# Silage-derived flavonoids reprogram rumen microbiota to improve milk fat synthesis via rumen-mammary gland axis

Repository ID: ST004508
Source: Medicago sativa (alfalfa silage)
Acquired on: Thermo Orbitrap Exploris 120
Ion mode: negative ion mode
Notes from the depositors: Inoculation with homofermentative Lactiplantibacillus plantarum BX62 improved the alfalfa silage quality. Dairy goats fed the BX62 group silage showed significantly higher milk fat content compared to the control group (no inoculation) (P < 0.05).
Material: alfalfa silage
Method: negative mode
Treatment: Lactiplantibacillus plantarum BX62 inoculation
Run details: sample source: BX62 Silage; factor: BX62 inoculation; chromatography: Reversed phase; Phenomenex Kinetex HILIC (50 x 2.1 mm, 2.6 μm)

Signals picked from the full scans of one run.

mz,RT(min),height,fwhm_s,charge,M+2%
241.1071,3.36,7.3e6,3,1,-
634.2303,3.36,3.6e6,3,1,30
581.2682,3.36,3.0e6,3,2,-
425.1104,3.36,2.3e6,8,-,-
219.1380,3.36,2.0e6,3,-,-
1023.3491,3.36,1.3e6,2,2,-
1026.5273,3.36,1.0e6,2,2,-
375.1654,3.36,1.0e6,4,-,-
810.3588,3.36,1.0e6,2,-,-
406.2064,3.37,5.5e6,6,-,-
445.1850,3.37,5.1e6,4,1,-
569.2463,3.37,4.9e6,3,2,-
533.0919,3.37,4.5e6,4,1,-
596.2737,3.37,4.4e6,3,2,-
850.8887,3.37,4.3e6,2,2,-
298.6230,3.37,4.2e6,4,2,-
171.0655,3.37,2.7e6,4,-,-
675.2839,3.37,2.6e6,4,2,-
935.3342,3.37,2.4e6,3,2,-
489.1017,3.37,2.2e6,3,-,-
1088.5188,3.37,1.7e6,2,2,-
325.1281,3.37,1.6e6,5,-,-
153.0913,3.37,1.3e6,2,-,-
950.3379,3.37,1.3e6,3,2,-
417.2842,3.37,1.2e6,5,-,-
683.3256,3.37,1.2e6,2,2,-
553.1177,3.37,1.1e6,4,-,-
510.1072,3.37,9.8e5,4,-,-
283.0599,3.38,6.8e6,4,1,-
509.2479,3.38,6.0e6,3,2,-
464.0941,3.38,5.8e6,5,2,-
255.0651,3.38,4.2e6,3,-,-
767.1434,3.38,4.1e6,7,1,-
857.1750,3.38,3.6e6,4,1,-
145.0863,3.38,3.3e6,4,-,-
256.1178,3.38,2.8e6,4,-,-
428.5854,3.38,2.7e6,4,-,-
287.0548,3.38,2.7e6,3,-,-
391.0654,3.38,2.5e6,5,2,-
723.3673,3.38,2.4e6,3,2,-
965.3426,3.38,2.1e6,4,2,-
423.1672,3.38,2.0e6,4,-,-
297.1693,3.38,1.6e6,5,-,-
544.2502,3.38,1.6e6,3,2,-
783.1379,3.38,1.2e6,5,-,-
713.2114,3.38,1.0e6,2,-,-
592.2636,3.38,9.6e5,5,-,-
331.1748,3.38,7.2e6,4,1,-
735.3492,3.38,1.4e6,1,3,-
838.3435,3.38,1.1e6,2,-,-
942.4671,3.38,1.0e6,3,-,-
1030.4945,3.39,7.0e6,3,2,-
531.2063,3.39,6.9e6,4,1,-
647.3077,3.39,3.2e6,3,2,-
1111.5381,3.39,3.1e6,2,2,-
231.1227,3.39,2.6e6,4,-,-
777.8600,3.39,2.3e6,3,2,-
385.1280,3.39,1.8e6,3,-,-
1015.4887,3.39,1.7e6,2,2,-
495.1131,3.39,1.2e6,4,-,-
675.3012,3.39,1.2e6,2,-,-
342.1330,3.39,1.1e6,3,-,-
943.4708,3.39,1.0e6,2,-,-
171.1018,3.40,6.5e6,4,1,-
957.9679,3.40,4.7e6,2,2,-
353.1011,3.40,3.5e6,3,1,-
892.3150,3.40,1.8e6,2,2,-
604.2892,3.40,1.8e6,4,-,-
862.3046,3.40,1.6e6,3,2,-
943.3490,3.40,1.6e6,4,1,-
286.1644,3.40,1.6e6,2,-,-
973.3603,3.40,1.3e6,2,2,-
577.7638,3.40,1.2e6,3,2,-
391.0833,3.40,1.2e6,3,-,-
653.3122,3.40,1.1e6,2,-,-
287.0912,3.40,1.1e6,2,-,-
523.2451,3.40,1.0e6,3,-,-
461.0494,3.40,1.0e6,3,-,-
1038.5098,3.40,5.1e6,2,2,-
1096.5336,3.40,3.4e6,2,2,-
496.2181,3.40,2.2e6,4,2,-
458.1411,3.40,2.0e6,8,2,-
328.1176,3.40,1.9e6,3,-,-
648.2841,3.40,1.4e6,2,2,-
1008.4999,3.40,1.3e6,2,2,-
928.3428,3.40,1.2e6,2,2,-
395.0060,3.40,1.2e6,3,-,-
1023.5047,3.41,5.9e6,2,2,-
199.0966,3.41,5.6e6,4,-,-
331.0921,3.41,4.8e6,4,1,-
1119.5553,3.41,3.6e6,3,1,-
1105.0502,3.41,3.6e6,2,1,-
386.1594,3.41,3.2e6,3,-,-
339.0526,3.41,3.1e6,4,-,-
597.1800,3.41,2.4e6,4,-,-
685.3234,3.41,2.2e6,2,2,-
659.2691,3.41,2.1e6,5,1,-
405.1752,3.41,1.9e6,6,-,-
594.1444,3.41,1.9e6,3,-,-
958.3540,3.41,1.7e6,3,2,-
585.2162,3.41,1.7e6,4,-,-
1120.0571,3.41,1.4e6,2,2,-
1059.5358,3.41,1.1e6,2,-,-
742.2047,3.41,1.1e6,7,-,-
403.1018,3.41,1.1e6,2,-,-
562.2569,3.41,2.4e6,4,2,-
577.2621,3.41,2.2e6,4,-,-
656.8048,3.41,1.8e6,2,-,-
375.0703,3.41,1.8e6,4,-,-
599.1733,3.41,1.7e6,2,-,-
604.7916,3.41,1.4e6,3,-,-
71.0135,3.41,1.3e6,4,-,-
641.2978,3.41,1.1e6,2,2,-
702.2987,3.41,9.7e5,2,-,-
535.2530,3.42,7.1e6,2,-,-
1090.0456,3.42,4.2e6,3,2,-
693.3386,3.42,4.1e6,2,2,-
612.2948,3.42,3.8e6,2,2,-
583.1784,3.42,3.7e6,2,1,-
611.3411,3.42,2.7e6,3,1,-
636.2578,3.42,1.8e6,2,2,-
519.2059,3.42,1.7e6,3,-,-
619.2956,3.42,1.6e6,4,-,-
541.2994,3.42,1.3e6,2,-,-
1182.0346,3.42,1.1e6,2,-,-
462.2154,3.42,1.1e6,4,-,-
325.1644,3.42,1.0e6,5,-,-
1031.8679,3.42,9.4e5,2,-,-
631.1067,3.42,6.7e6,2,1,-
678.3335,3.42,6.6e6,2,2,-
401.1465,3.42,4.6e6,4,-,-
213.1122,3.42,3.9e6,4,-,-
415.1592,3.42,3.0e6,5,-,-
629.0908,3.42,2.7e6,2,1,-
736.3130,3.42,2.4e6,3,2,-
741.2002,3.42,2.3e6,8,-,-
461.1800,3.42,2.3e6,2,-,-
647.1014,3.42,2.2e6,2,-,-
1032.0224,3.42,1.9e6,3,-,-
367.0469,3.42,1.8e6,3,-,-
303.0986,3.42,1.7e6,2,-,-
409.1140,3.42,1.7e6,5,-,-
605.1385,3.42,1.7e6,3,-,-
330.1180,3.42,1.4e6,2,-,-
303.1798,3.42,1.2e6,8,-,-
661.2832,3.42,1.2e6,2,-,-
591.2902,3.42,1.1e6,3,-,-
567.3136,3.42,1.1e6,2,-,-
563.2567,3.42,1.1e6,4,-,-
313.1280,3.42,1.0e6,4,-,-
389.1327,3.42,9.9e5,4,-,-
377.0498,3.42,9.4e5,2,-,-
313.0340,3.43,7.2e6,3,1,27
387.1641,3.43,3.2e6,3,-,-
252.0865,3.43,1.9e6,9,-,-
207.1017,3.43,1.5e6,4,-,-
743.2152,3.43,1.4e6,7,-,-
381.2027,3.43,1.3e6,4,-,-
408.2213,3.43,1.3e6,4,-,-
612.2680,3.43,1.2e6,3,-,-
378.0447,3.43,1.0e6,2,-,-
477.2211,3.43,1.0e6,4,-,-
374.1633,3.43,9.4e5,4,-,-
317.1954,3.44,3.4e6,3,-,-
1016.5152,3.44,2.7e6,3,2,-
285.1329,3.44,2.6e6,6,-,-
289.2008,3.44,2.2e6,7,-,-
850.3888,3.44,1.3e6,2,1,-
913.4776,3.44,1.2e6,3,-,-
552.1126,3.44,1.2e6,2,-,-
255.1225,3.44,9.7e5,4,-,-
333.1072,3.44,8.1e6,5,2,-
617.0912,3.44,6.0e6,2,1,-
569.1638,3.44,5.6e6,2,1,-
486.2437,3.44,2.3e6,6,2,-
385.1486,3.44,2.0e6,5,-,-
711.1901,3.44,1.8e6,4,1,-
618.2351,3.44,1.7e6,3,1,-
492.2271,3.44,1.6e6,7,-,-
441.2593,3.44,1.5e6,4,-,-
670.2922,3.44,1.2e6,2,2,-
370.0599,3.44,1.0e6,4,-,-
667.2582,3.45,7.7e6,4,1,10
588.2765,3.45,7.4e6,4,2,-
645.2528,3.45,5.6e6,3,1,-
183.1017,3.45,5.1e6,3,-,-
406.0705,3.45,3.8e6,4,-,-
371.1695,3.45,2.4e6,4,-,-
567.1737,3.45,2.1e6,4,1,-
473.1646,3.45,2.1e6,4,-,-
647.2673,3.45,2.0e6,3,-,-
364.0293,3.45,2.0e6,2,-,-
603.0752,3.45,1.9e6,2,-,-
555.0755,3.45,1.5e6,3,-,-
943.9878,3.45,1.3e6,2,-,-
547.1797,3.45,1.2e6,2,-,-
543.2606,3.45,3.2e6,3,2,-
974.4023,3.45,2.5e6,3,1,41
306.1363,3.45,2.2e6,6,-,-
443.2268,3.45,2.0e6,4,-,-
